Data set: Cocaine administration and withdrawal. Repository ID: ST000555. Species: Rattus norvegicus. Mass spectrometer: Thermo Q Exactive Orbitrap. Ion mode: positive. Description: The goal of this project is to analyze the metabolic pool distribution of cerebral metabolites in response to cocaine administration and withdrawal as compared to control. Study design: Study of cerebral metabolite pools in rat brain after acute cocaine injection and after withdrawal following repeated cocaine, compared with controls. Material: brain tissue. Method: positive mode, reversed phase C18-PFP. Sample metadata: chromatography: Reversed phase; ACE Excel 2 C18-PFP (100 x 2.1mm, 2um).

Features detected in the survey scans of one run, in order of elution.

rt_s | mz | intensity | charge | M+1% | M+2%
154 | 359.0 | 6.0e5 | - | - | -
154 | 360.0 | 2.6e5 | 1 | 37 | 19
154 | 358.1 | 2.5e5 | - | - | -
154 | 191.2 | 2.5e5 | - | - | -
154 | 536.1 | 2.1e5 | - | - | -
154 | 447.0 | 2.0e5 | - | - | -
154 | 447.9 | 1.6e5 | - | - | -
154 | 433.3 | 1.3e5 | - | - | -
154 | 186.0 | 2.7e6 | 1 | 21 | 3
154 | 168.3 | 2.0e6 | - | - | -
154 | 335.8 | 5.0e5 | - | - | -
154 | 601.0 | 1.5e5 | 1 | 30 | -
154 | 334.6 | 1.4e5 | - | - | -
155 | 352.8 | 5.7e5 | 1 | 26 | 11
155 | 351.9 | 2.9e5 | - | - | -
155 | 261.2 | 1.8e5 | - | - | -
155 | 573.8 | 1.6e5 | - | - | -
156 | 185.1 | 7.3e6 | - | - | -
156 | 368.8 | 3.2e6 | 1 | 18 | 4
156 | 201.9 | 1.1e6 | 1 | 12 | -
156 | 368.0 | 6.3e5 | - | - | -
156 | 385.6 | 3.1e5 | 1 | 13 | 7
156 | 390.9 | 2.9e5 | 1 | 21 | 15
156 | 606.0 | 2.0e5 | 1 | 40 | 14
156 | 207.2 | 1.6e5 | - | - | -
156 | 201.3 | 2.1e5 | - | - | -
157 | 710.9 | 1.4e5 | - | - | -
158 | 566.8 | 1.6e5 | 1 | 36 | -
158 | 357.0 | 1.5e5 | - | - | -
158 | 720.4 | 1.4e5 | - | - | -
159 | 569.2 | 8.6e5 | - | - | -
159 | 401.8 | 5.4e5 | 1 | 19 | -
159 | 720.1 | 1.8e5 | - | - | -
159 | 427.1 | 1.7e5 | - | - | -
159 | 195.9 | 1.4e5 | - | - | -
159 | 401.1 | 1.3e5 | - | - | -
159 | 235.2 | 5.9e5 | 1 | 17 | 3
159 | 344.2 | 5.5e5 | 1 | 18 | -
160 | 627.9 | 2.0e5 | 1 | 32 | -
161 | 190.1 | 3.4e5 | 1 | 17 | -
161 | 564.0 | 6.1e5 | - | - | -
162 | 302.3 | 1.7e5 | 1 | 22 | -
162 | 267.9 | 1.6e5 | 1 | 16 | 16
162 | 251.1 | 1.3e5 | 1 | 21 | -
163 | 699.1 | 2.0e5 | - | - | -
163 | 449.8 | 1.9e5 | - | - | -
164 | 200.1 | 4.2e7 | 1 | 10 | -
164 | 202.1 | 1.3e7 | 1 | 10 | 1
164 | 362.0 | 3.0e6 | 1 | 22 | -
164 | 364.1 | 1.1e6 | 1 | 16 | 5
164 | 398.8 | 9.1e5 | 1 | 36 | -
164 | 398.1 | 3.6e5 | - | - | -
164 | 931.7 | 1.8e5 | 1 | 24 | -
164 | 398.7 | 1.1e6 | 1 | 29 | -
164 | 400.8 | 5.9e5 | 1 | 23 | 22
164 | 367.7 | 1.4e5 | - | - | -
165 | 559.6 | 1.9e5 | - | - | -
165 | 656.6 | 2.4e6 | - | - | -
165 | 525.5 | 7.5e5 | - | - | -
165 | 875.1 | 7.5e5 | 1 | 10 | 2
166 | 656.0 | 1.9e5 | - | - | -
166 | 502.9 | 1.6e5 | - | - | -
167 | 550.7 | 2.0e5 | - | - | -
167 | 550.1 | 1.6e5 | - | - | -
167 | 539.1 | 6.7e5 | 1 | 29 | 6
167 | 245.2 | 3.2e5 | 1 | 16 | 10
167 | 166.1 | 3.1e5 | - | - | -
168 | 986.0 | 1.8e5 | 1 | 20 | -
168 | 742.9 | 1.4e5 | - | - | -
168 | 740.0 | 7.2e5 | - | - | -
168 | 592.2 | 5.7e5 | - | - | -
168 | 739.4 | 1.6e5 | - | - | -
169 | 388.2 | 5.1e5 | 1 | 19 | 5
169 | 727.5 | 1.8e5 | - | - | -
169 | 808.7 | 1.4e5 | 1 | 15 | -
170 | 673.0 | 1.7e5 | - | - | -
171 | 510.0 | 3.2e5 | 1 | 12 | 4
171 | 573.7 | 1.9e5 | - | - | -
171 | 574.1 | 3.2e5 | - | - | -
171 | 860.3 | 1.9e5 | 1 | 18 | -
172 | 377.2 | 4.5e6 | 1 | 21 | 3
172 | 752.6 | 3.5e5 | 1 | 29 | -
173 | 822.2 | 1.7e5 | 1 | 49 | -
173 | 658.1 | 1.4e5 | 1 | 35 | -
173 | 592.5 | 1.3e6 | - | - | -
173 | 789.5 | 5.9e5 | 1 | 7 | 6
173 | 506.4 | 3.4e5 | - | - | -
173 | 822.5 | 2.5e5 | - | - | -
173 | 674.7 | 1.7e5 | - | - | -
173 | 474.2 | 1.6e5 | - | - | -
173 | 790.2 | 1.7e5 | - | - | -
173 | 236.0 | 1.5e5 | 1 | 19 | -
174 | 973.0 | 7.9e5 | - | - | -
174 | 634.8 | 2.6e5 | - | - | -
174 | 793.0 | 2.4e5 | - | - | -
174 | 669.7 | 1.6e5 | - | - | -
174 | 793.6 | 1.5e5 | - | - | -
174 | 973.3 | 6.8e5 | - | - | -
174 | 624.3 | 2.1e5 | - | - | -
174 | 654.4 | 2.1e5 | - | - | -
